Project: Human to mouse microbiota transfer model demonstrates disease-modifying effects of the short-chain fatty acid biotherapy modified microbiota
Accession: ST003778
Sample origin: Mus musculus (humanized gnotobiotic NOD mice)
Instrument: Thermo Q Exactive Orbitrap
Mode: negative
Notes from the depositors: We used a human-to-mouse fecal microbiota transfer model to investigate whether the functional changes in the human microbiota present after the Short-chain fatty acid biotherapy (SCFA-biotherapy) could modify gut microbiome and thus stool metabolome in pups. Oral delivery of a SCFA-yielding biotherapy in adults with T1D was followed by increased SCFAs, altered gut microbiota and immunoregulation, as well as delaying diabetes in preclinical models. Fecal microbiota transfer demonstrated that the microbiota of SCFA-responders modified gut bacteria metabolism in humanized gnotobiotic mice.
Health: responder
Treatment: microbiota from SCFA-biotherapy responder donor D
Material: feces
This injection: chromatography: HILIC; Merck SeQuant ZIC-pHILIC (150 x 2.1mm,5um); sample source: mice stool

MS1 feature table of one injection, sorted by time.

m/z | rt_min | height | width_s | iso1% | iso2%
418.192 | 4.72 | 1.7e6 | 7 | - | -
227.155 | 4.72 | 1.6e6 | 15 | - | -
529.246 | 4.72 | 1.5e6 | 8 | 99 | -
302.145 | 4.72 | 1.2e6 | 10 | - | -
509.251 | 4.72 | 1.1e6 | 5 | - | -
456.233 | 4.74 | 1.7e6 | 5 | - | -
323.626 | 4.74 | 1.6e6 | 9 | - | -
244.116 | 4.74 | 1.5e6 | 4 | - | -
355.286 | 4.77 | 9.8e5 | 8 | - | -
322.116 | 4.77 | 9.7e5 | 5 | - | -
396.147 | 4.78 | 8.4e5 | 5 | - | -
235.170 | 4.78 | 8.4e5 | 5 | - | -
376.223 | 4.80 | 1.0e6 | 5 | - | -
285.147 | 4.80 | 9.7e5 | 5 | - | -
305.175 | 4.80 | 8.4e5 | 5 | - | -
314.108 | 4.80 | 8.4e5 | 4 | - | -
378.202 | 4.83 | 2.7e6 | 9 | - | -
255.124 | 4.83 | 2.0e6 | 16 | - | -
471.312 | 4.83 | 1.4e6 | 11 | - | -
257.115 | 4.83 | 1.2e6 | 12 | - | -
380.176 | 4.83 | 1.2e6 | 11 | - | -
272.135 | 4.84 | 2.3e6 | 6 | - | -
239.129 | 4.84 | 2.1e6 | 34 | - | -
295.113 | 4.84 | 2.1e6 | 8 | - | -
271.130 | 4.84 | 2.0e6 | 5 | - | -
493.266 | 4.84 | 1.8e6 | 9 | - | -
275.186 | 4.84 | 1.8e6 | 6 | - | -
143.077 | 4.84 | 1.8e6 | 8 | - | -
301.142 | 4.84 | 1.7e6 | 8 | - | -
385.246 | 4.84 | 1.6e6 | 7 | - | -
303.218 | 4.84 | 1.5e6 | 15 | - | -
128.084 | 4.84 | 1.5e6 | 11 | - | -
289.112 | 4.84 | 1.5e6 | 15 | - | -
456.284 | 4.84 | 1.5e6 | 9 | - | -
272.093 | 4.84 | 1.4e6 | 9 | - | -
227.104 | 4.84 | 1.3e6 | 17 | - | -
621.267 | 4.84 | 1.3e6 | 9 | - | -
422.264 | 4.84 | 1.2e6 | 7 | - | -
335.223 | 4.84 | 1.2e6 | 6 | - | -
237.113 | 4.84 | 1.1e6 | 8 | - | -
439.201 | 4.84 | 1.1e6 | 5 | - | -
205.099 | 4.84 | 1.0e6 | 6 | - | -
428.176 | 4.84 | 7.8e5 | 13 | - | -
317.196 | 4.86 | 2.8e6 | 8 | - | -
324.157 | 4.86 | 2.8e6 | 7 | - | -
391.201 | 4.86 | 2.7e6 | 7 | - | -
540.257 | 4.86 | 2.7e6 | 6 | 48 | -
403.203 | 4.86 | 2.6e6 | 5 | - | -
257.176 | 4.86 | 2.6e6 | 4 | - | -
428.253 | 4.86 | 2.5e6 | 7 | - | -
431.252 | 4.86 | 2.5e6 | 5 | - | -
547.280 | 4.86 | 2.5e6 | 6 | - | -
313.165 | 4.86 | 2.5e6 | 5 | - | -
442.268 | 4.86 | 2.4e6 | 5 | - | -
266.127 | 4.86 | 2.3e6 | 5 | - | -
202.109 | 4.86 | 2.3e6 | 5 | - | -
390.167 | 4.86 | 2.2e6 | 5 | - | -
505.743 | 4.86 | 2.2e6 | 4 | - | -
585.325 | 4.86 | 2.1e6 | 4 | - | -
365.233 | 4.86 | 2.1e6 | 8 | - | -
265.145 | 4.86 | 2.1e6 | 9 | - | -
405.217 | 4.86 | 2.1e6 | 6 | - | -
244.115 | 4.86 | 2.1e6 | 6 | - | -
401.217 | 4.86 | 2.1e6 | 17 | - | -
403.234 | 4.86 | 2.1e6 | 5 | - | -
315.181 | 4.86 | 2.0e6 | 5 | - | -
448.237 | 4.86 | 2.0e6 | 5 | - | -
405.159 | 4.86 | 2.0e6 | 8 | - | -
319.213 | 4.86 | 1.9e6 | 5 | - | -
127.076 | 4.86 | 1.8e6 | 4 | - | -
201.113 | 4.86 | 1.7e6 | 5 | - | -
271.192 | 4.86 | 1.6e6 | 5 | - | -
235.137 | 4.86 | 1.5e6 | 5 | - | -
120.012 | 4.86 | 1.5e6 | 6 | - | -
234.144 | 4.86 | 1.4e6 | 11 | - | -
454.267 | 4.86 | 1.4e6 | 5 | - | -
178.103 | 4.86 | 1.4e6 | 6 | - | -
287.186 | 4.86 | 1.3e6 | 6 | - | -
314.172 | 4.86 | 1.3e6 | 10 | - | -
375.203 | 4.86 | 1.3e6 | 7 | - | -
676.337 | 4.86 | 1.3e6 | 5 | - | -
271.646 | 4.86 | 1.2e6 | 5 | - | -
429.094 | 4.86 | 1.2e6 | 8 | - | -
515.122 | 4.86 | 1.2e6 | 13 | - | -
103.040 | 4.86 | 1.1e6 | 9 | - | -
539.252 | 4.86 | 1.1e6 | 6 | - | -
269.139 | 4.86 | 1.1e6 | 13 | - | -
289.166 | 4.86 | 1.1e6 | 11 | - | -
397.245 | 4.86 | 1.0e6 | 5 | - | -
114.056 | 4.86 | 9.7e5 | 8 | - | -
475.256 | 4.86 | 9.5e5 | 7 | - | -
355.178 | 4.86 | 9.5e5 | 6 | - | -
479.251 | 4.86 | 9.5e5 | 6 | - | -
92.065 | 4.86 | 8.7e5 | 8 | - | -
316.167 | 4.87 | 2.8e6 | 11 | - | -
485.222 | 4.87 | 2.6e6 | 4 | - | -
458.266 | 4.87 | 2.4e6 | 7 | - | -
332.165 | 4.87 | 2.3e6 | 6 | - | -
224.609 | 4.87 | 2.3e6 | 5 | - | -
157.087 | 4.87 | 2.2e6 | 8 | - | -
465.236 | 4.87 | 2.1e6 | 8 | - | -
592.226 | 4.87 | 2.1e6 | 6 | - | -
136.069 | 4.87 | 2.0e6 | 6 | - | -
349.141 | 4.87 | 1.9e6 | 11 | - | -
414.236 | 4.87 | 1.8e6 | 8 | - | -
423.176 | 4.87 | 1.8e6 | 8 | - | -
393.166 | 4.87 | 1.6e6 | 15 | - | -
457.266 | 4.87 | 1.5e6 | 5 | - | -
256.640 | 4.87 | 1.5e6 | 6 | - | -
488.272 | 4.87 | 1.4e6 | 7 | - | -
247.599 | 4.87 | 1.3e6 | 6 | - | -
462.239 | 4.87 | 1.2e6 | 6 | - | -
287.125 | 4.87 | 1.1e6 | 9 | - | -
170.095 | 4.87 | 1.1e6 | 5 | - | -
253.120 | 4.87 | 1.1e6 | 12 | - | -
246.112 | 4.87 | 1.1e6 | 9 | - | -
503.251 | 4.87 | 9.8e5 | 5 | - | -
276.639 | 4.87 | 9.3e5 | 6 | - | -
450.224 | 4.89 | 2.8e6 | 6 | - | -
295.130 | 4.89 | 2.7e6 | 10 | - | -
115.076 | 4.89 | 2.6e6 | 11 | - | -
389.190 | 4.89 | 2.1e6 | 8 | - | -
387.224 | 4.89 | 1.8e6 | 7 | - | -
185.106 | 4.89 | 1.7e6 | 8 | - | -
440.725 | 4.89 | 1.4e6 | 5 | - | -
174.097 | 4.89 | 1.3e6 | 8 | - | -
242.142 | 4.89 | 1.2e6 | 4 | - | -
319.133 | 4.89 | 1.2e6 | 14 | - | -
310.142 | 4.89 | 8.5e5 | 16 | - | -
366.215 | 4.89 | 7.8e5 | 8 | - | -
318.149 | 4.90 | 1.9e6 | 12 | - | -
444.247 | 4.90 | 1.8e6 | 9 | - | -
349.202 | 4.90 | 1.8e6 | 18 | - | -
202.076 | 4.90 | 1.3e6 | 8 | - | -
348.186 | 4.90 | 1.2e6 | 5 | - | -
500.272 | 4.90 | 1.2e6 | 15 | - | -
399.167 | 4.90 | 1.1e6 | 21 | - | -
488.240 | 4.90 | 1.1e6 | 7 | - | -
381.192 | 4.90 | 1.1e6 | 15 | - | -
200.093 | 4.90 | 9.7e5 | 12 | - | -
253.108 | 4.92 | 1.2e6 | 23 | - | -
421.161 | 4.92 | 9.8e5 | 11 | - | -
330.168 | 4.92 | 8.4e5 | 10 | - | -
399.225 | 4.92 | 7.1e5 | 12 | - | -
216.034 | 4.92 | 7.0e5 | 17 | - | -
360.177 | 4.93 | 2.3e6 | 19 | - | -
229.119 | 4.93 | 1.8e6 | 21 | - | -
333.148 | 4.93 | 1.1e6 | 6 | - | -
486.257 | 4.93 | 8.2e5 | 35 | - | -
429.235 | 4.93 | 7.8e5 | 29 | - | -
327.135 | 4.95 | 1.9e6 | 17 | - | -
350.172 | 4.95 | 1.2e6 | 21 | - | -
241.119 | 4.95 | 1.0e6 | 23 | - | -
322.275 | 4.95 | 6.2e5 | 19 | - | -
255.051 | 4.95 | 5.8e5 | 6 | - | -
371.217 | 4.96 | 1.8e6 | 12 | - | -
209.155 | 4.96 | 1.7e6 | 18 | - | -
426.160 | 4.96 | 1.5e6 | 19 | - | -
320.162 | 4.96 | 1.0e6 | 17 | - | -
254.103 | 4.96 | 8.7e5 | 15 | - | -
339.072 | 4.96 | 6.8e5 | 13 | - | -
287.180 | 4.96 | 6.5e5 | 6 | - | -
463.221 | 4.96 | 5.6e5 | 12 | - | -
395.168 | 4.96 | 5.4e5 | 5 | - | -
265.072 | 4.96 | 3.9e5 | 5 | - | -
353.088 | 4.96 | 3.7e5 | 11 | - | -
299.150 | 4.98 | 1.3e6 | 27 | - | -
329.067 | 4.98 | 1.2e6 | 42 | - | -
227.093 | 4.98 | 7.2e5 | 15 | - | -
140.017 | 4.98 | 5.0e5 | 6 | - | -
296.162 | 4.98 | 4.7e5 | 14 | - | -
483.312 | 4.98 | 3.7e5 | 9 | - | -
376.151 | 4.98 | 3.5e5 | 7 | - | -
227.140 | 4.99 | 1.9e6 | 24 | - | -
294.155 | 4.99 | 1.4e6 | 24 | - | -
256.065 | 4.99 | 1.1e6 | 15 | - | -
209.082 | 4.99 | 8.2e5 | 20 | - | -
475.371 | 4.99 | 8.2e5 | 56 | - | -
556.325 | 4.99 | 7.9e5 | 32 | - | -
253.072 | 4.99 | 7.7e5 | 66 | - | -
184.098 | 4.99 | 7.1e5 | 18 | - | -
393.286 | 4.99 | 6.3e5 | 19 | - | -
395.098 | 4.99 | 6.1e5 | 25 | - | -
278.103 | 4.99 | 5.8e5 | 13 | - | -
380.154 | 4.99 | 5.3e5 | 4 | - | -
351.218 | 4.99 | 5.1e5 | 16 | - | -
455.318 | 4.99 | 4.9e5 | 12 | - | -
518.356 | 4.99 | 4.0e5 | 62 | - | -
303.090 | 5.01 | 1.1e6 | 15 | - | -
289.630 | 5.01 | 7.5e5 | 22 | - | -
257.067 | 5.01 | 7.3e5 | 12 | - | -
424.144 | 5.01 | 6.6e5 | 9 | - | -
365.136 | 5.01 | 6.1e5 | 18 | - | -
256.082 | 5.01 | 5.7e5 | 5 | - | -
275.077 | 5.01 | 5.5e5 | 12 | - | -
480.308 | 5.01 | 5.3e5 | 9 | - | -
394.132 | 5.01 | 5.0e5 | 9 | - | -
228.205 | 5.01 | 4.6e5 | 5 | - | -
188.093 | 5.03 | 5.5e5 | 18 | - | -
573.288 | 5.03 | 4.8e5 | 20 | - | -
486.330 | 5.03 | 4.7e5 | 10 | - | -
293.067 | 5.03 | 4.6e5 | 10 | - | -
212.576 | 5.03 | 4.5e5 | 10 | - | -
211.568 | 5.04 | 8.5e5 | 14 | - | -
304.134 | 5.04 | 6.8e5 | 20 | - | -
334.144 | 5.04 | 6.1e5 | 18 | - | -
344.200 | 5.04 | 5.2e5 | 15 | - | -
347.186 | 5.04 | 4.5e5 | 9 | - | -
325.093 | 5.06 | 5.3e5 | 16 | - | -
513.271 | 5.06 | 4.9e5 | 15 | - | -
457.334 | 5.06 | 4.5e5 | 22 | - | -
295.156 | 5.06 | 4.4e5 | 19 | - | -
252.088 | 5.06 | 4.0e5 | 8 | - | -
249.651 | 5.06 | 3.8e5 | 6 | - | -
131.071 | 5.07 | 2.6e6 | 25 | - | -
272.161 | 5.07 | 1.6e6 | 29 | - | -
236.056 | 5.07 | 1.0e6 | 27 | - | -
271.119 | 5.07 | 6.7e5 | 21 | - | -
164.035 | 5.07 | 6.1e5 | 26 | - | -
443.225 | 5.07 | 5.5e5 | 5 | - | -
138.056 | 5.07 | 5.4e5 | 28 | - | -
312.157 | 5.07 | 5.4e5 | 4 | - | -
304.571 | 5.07 | 5.2e5 | 20 | - | -
195.030 | 5.07 | 5.2e5 | 40 | - | -
213.077 | 5.07 | 4.5e5 | 15 | - | -
459.246 | 5.07 | 4.4e5 | 30 | - | -
500.309 | 5.07 | 4.2e5 | 11 | - | -
254.067 | 5.07 | 3.9e5 | 17 | - | -
259.130 | 5.09 | 2.0e6 | 25 | - | -
639.156 | 5.09 | 1.5e6 | 29 | - | -
178.595 | 5.09 | 1.1e6 | 28 | - | -
328.152 | 5.09 | 6.8e5 | 45 | - | -
301.056 | 5.09 | 6.4e5 | 22 | - | -
325.141 | 5.09 | 6.2e5 | 56 | - | -
294.099 | 5.09 | 6.2e5 | 33 | - | -
217.108 | 5.09 | 6.0e5 | 17 | - | -
286.141 | 5.09 | 5.9e5 | 22 | - | -
316.151 | 5.09 | 5.3e5 | 27 | - | -
208.063 | 5.09 | 5.0e5 | 17 | - | -
231.106 | 5.09 | 3.9e5 | 13 | - | -
226.108 | 5.09 | 3.9e5 | 5 | - | -
336.109 | 5.09 | 3.8e5 | 13 | - | -
355.162 | 5.10 | 9.6e5 | 14 | - | -
609.146 | 5.10 | 8.2e5 | 39 | - | -
347.136 | 5.10 | 8.1e5 | 16 | - | -
238.072 | 5.10 | 6.6e5 | 23 | - | -
455.353 | 5.10 | 6.3e5 | 31 | - | -
241.072 | 5.10 | 5.7e5 | 24 | - | -
303.177 | 5.10 | 4.8e5 | 26 | - | -
211.081 | 5.10 | 4.7e5 | 25 | - | -
250.072 | 5.10 | 4.6e5 | 15 | - | -
385.209 | 5.10 | 4.5e5 | 13 | - | -
278.159 | 5.10 | 4.3e5 | 15 | - | -
260.114 | 5.10 | 4.2e5 | 44 | - | -
357.167 | 5.10 | 3.6e5 | 9 | - | -
289.142 | 5.10 | 3.2e5 | 19 | - | -
235.109 | 5.12 | 1.9e6 | 86 | - | -
406.198 | 5.12 | 1.2e6 | 25 | - | -
287.150 | 5.12 | 1.1e6 | 32 | - | -
545.129 | 5.12 | 6.9e5 | 16 | - | -
400.220 | 5.12 | 5.9e5 | 23 | - | -
391.174 | 5.12 | 5.7e5 | 33 | - | -
328.222 | 5.12 | 5.4e5 | 22 | - | -
361.159 | 5.12 | 5.2e5 | 33 | - | -
359.146 | 5.12 | 5.2e5 | 25 | - | -
199.109 | 5.12 | 4.8e5 | 18 | - | -
501.358 | 5.13 | 1.2e6 | 57 | - | -
192.067 | 5.13 | 7.2e5 | 24 | - | -
270.110 | 5.13 | 5.4e5 | 14 | - | -
307.071 | 5.13 | 5.2e5 | 29 | - | -
179.070 | 5.13 | 5.0e5 | 9 | - | -
159.103 | 5.13 | 4.9e5 | 24 | - | -
298.044 | 5.13 | 3.7e5 | 32 | - | -
392.182 | 5.15 | 1.0e6 | 32 | - | -
373.211 | 5.15 | 9.6e5 | 25 | - | -
328.188 | 5.15 | 9.5e5 | 26 | - | -
314.172 | 5.15 | 8.0e5 | 18 | - | -
158.082 | 5.15 | 7.0e5 | 85 | - | -
531.296 | 5.15 | 5.2e5 | 7 | - | -
230.103 | 5.15 | 4.9e5 | 25 | - | -
197.045 | 5.15 | 4.1e5 | 4 | - | -
378.119 | 5.15 | 3.7e5 | 21 | - | -
476.278 | 5.15 | 3.1e5 | 7 | - | -
473.332 | 5.15 | 2.9e5 | 5 | - | -
380.182 | 5.16 | 1.5e6 | 34 | - | -
554.140 | 5.16 | 1.1e6 | 22 | 26 | -
185.603 | 5.16 | 1.1e6 | 19 | - | -
415.219 | 5.16 | 5.8e5 | 44 | - | -
245.049 | 5.16 | 3.2e5 | 8 | - | -
358.198 | 5.18 | 2.0e6 | 36 | - | -
114.069 | 5.18 | 1.6e6 | 34 | - | -
215.104 | 5.18 | 8.8e5 | 29 | - | -
281.046 | 5.18 | 7.9e5 | 34 | - | -
240.088 | 5.18 | 4.8e5 | 32 | - | -
519.367 | 5.18 | 4.7e5 | 36 | - | -
341.087 | 5.18 | 3.3e5 | 25 | - | -
372.213 | 5.19 | 1.9e6 | 36 | - | -
190.054 | 5.19 | 1.7e6 | 57 | - | -
472.351 | 5.19 | 6.1e5 | 40 | - | -
295.228 | 5.19 | 4.6e5 | 7 | - | -
291.646 | 5.19 | 4.5e5 | 7 | - | -
174.097 | 5.19 | 4.1e5 | 7 | - | -
216.088 | 5.19 | 2.9e5 | 7 | - | -
213.113 | 5.19 | 2.8e5 | 8 | - | -
264.088 | 5.21 | 9.8e5 | 62 | - | -
459.375 | 5.21 | 9.5e5 | 45 | - | -
257.082 | 5.21 | 8.0e5 | 23 | - | -
230.148 | 5.21 | 6.1e5 | 32 | - | -
143.071 | 5.21 | 4.2e5 | 24 | - | -
323.077 | 5.22 | 1.8e6 | 77 | - | -
517.353 | 5.22 | 1.1e6 | 49 | - | -
186.077 | 5.22 | 7.4e5 | 24 | - | -
244.083 | 5.22 | 7.1e5 | 25 | - | -
214.115 | 5.22 | 4.5e5 | 6 | - | -
313.127 | 5.22 | 3.8e5 | 11 | - | -
360.109 | 5.22 | 3.7e5 | 29 | - | -
487.307 | 5.22 | 3.6e5 | 18 | - | -
214.072 | 5.22 | 3.2e5 | 7 | - | -
302.172 | 5.24 | 2.1e6 | 35 | - | -
297.041 | 5.24 | 1.8e6 | 45 | - | -
315.051 | 5.24 | 6.3e5 | 18 | - | -
301.164 | 5.24 | 4.3e5 | 64 | - | -
199.098 | 5.24 | 4.0e5 | 17 | - | -
405.050 | 5.24 | 3.7e5 | 11 | - | -
516.286 | 5.25 | 1.2e6 | 37 | - | -
245.114 | 5.25 | 6.6e5 | 26 | - | -
407.196 | 5.25 | 6.1e5 | 21 | - | -
322.141 | 5.25 | 5.4e5 | 34 | - | -
606.410 | 5.25 | 4.3e5 | 10 | - | -
197.046 | 5.25 | 3.6e5 | 5 | - | -
228.088 | 5.25 | 3.3e5 | 22 | - | -
153.019 | 5.27 | 9.5e5 | 45 | - | -
125.024 | 5.27 | 6.4e5 | 36 | - | -
381.188 | 5.27 | 5.6e5 | 5 | - | -
563.152 | 5.27 | 4.2e5 | 25 | - | -
234.110 | 5.27 | 3.8e5 | 9 | - | -
225.161 | 5.27 | 3.2e5 | 15 | - | -
215.093 | 5.27 | 3.0e5 | 67 | - | -
268.083 | 5.27 | 2.7e5 | 6 | - | -
283.083 | 5.27 | 2.6e5 | 7 | - | -
367.162 | 5.28 | 6.7e5 | 25 | - | -
139.040 | 5.28 | 3.3e5 | 7 | - | -
329.137 | 5.28 | 3.0e5 | 9 | - | -
169.051 | 5.28 | 2.9e5 | 14 | - | -
363.146 | 5.28 | 2.9e5 | 10 | - | -
114.570 | 5.28 | 2.6e5 | 5 | - | -
255.053 | 5.30 | 6.0e5 | 37 | - | -
405.265 | 5.30 | 4.8e5 | 17 | - | -
376.153 | 5.30 | 4.7e5 | 66 | - | -
296.112 | 5.30 | 4.5e5 | 7 | - | -
389.205 | 5.30 | 3.9e5 | 25 | - | -
123.902 | 5.31 | 7.7e5 | 45 | - | -
209.046 | 5.31 | 4.4e5 | 35 | - | -
331.151 | 5.31 | 4.0e5 | 22 | - | -
143.077 | 5.31 | 3.5e5 | 14 | - | -
268.990 | 5.31 | 3.4e5 | 6 | - | -
204.091 | 5.31 | 3.1e5 | 6 | - | -
101.064 | 5.31 | 3.0e5 | 18 | - | -
179.035 | 5.33 | 9.8e5 | 24 | - | -
314.110 | 5.33 | 6.1e5 | 34 | - | -
445.230 | 5.33 | 4.9e5 | 40 | - | -
278.104 | 5.33 | 4.3e5 | 34 | - | -
393.227 | 5.33 | 3.9e5 | 22 | - | -
515.122 | 5.33 | 3.9e5 | 16 | - | -
460.243 | 5.33 | 3.5e5 | 30 | - | -
410.229 | 5.33 | 3.0e5 | 15 | - | -
332.183 | 5.34 | 7.6e5 | 66 | - | -
143.035 | 5.34 | 3.2e5 | 8 | - | -
94.981 | 5.36 | 1.7e6 | 118 | - | -
169.098 | 5.36 | 4.5e5 | 34 | - | -
96.970 | 5.36 | 4.3e5 | 93 | - | -
355.198 | 5.36 | 3.6e5 | 24 | - | -
222.112 | 5.36 | 3.6e5 | 17 | - | -
457.341 | 5.36 | 3.6e5 | 15 | - | -
376.296 | 5.36 | 3.1e5 | 6 | - | -
181.051 | 5.36 | 3.0e5 | 11 | - | -
103.040 | 5.37 | 8.2e5 | 65 | - | -
114.936 | 5.37 | 4.4e5 | 51 | - | -
207.106 | 5.39 | 3.2e5 | 5 | - | -
605.405 | 5.40 | 8.1e5 | 52 | - | -
315.145 | 5.40 | 5.6e5 | 33 | - | -
595.244 | 5.40 | 3.8e5 | 7 | - | -
311.077 | 5.40 | 2.9e5 | 11 | - | -
222.077 | 5.40 | 2.8e5 | 6 | - | -
284.647 | 5.42 | 3.6e5 | 21 | - | -
274.112 | 5.42 | 3.3e5 | 5 | - | -
125.900 | 5.43 | 4.3e5 | 35 | - | -
376.104 | 5.43 | 3.8e5 | 12 | - | -
329.137 | 5.45 | 3.6e5 | 8 | - | -
337.093 | 5.45 | 3.3e5 | 9 | - | -
211.061 | 5.45 | 3.0e5 | 24 | - | -
267.065 | 5.45 | 2.6e5 | 13 | - | -
252.087 | 5.46 | 3.5e5 | 15 | - | -
941.509 | 5.46 | 3.5e5 | 6 | - | -
247.120 | 5.48 | 4.2e5 | 24 | - | -
234.077 | 5.48 | 2.9e5 | 25 | - | -
297.059 | 5.48 | 2.9e5 | 18 | - | -
281.067 | 5.50 | 4.2e5 | 46 | - | -
224.056 | 5.50 | 2.7e5 | 44 | - | -
491.367 | 5.51 | 4.9e5 | 43 | - | -
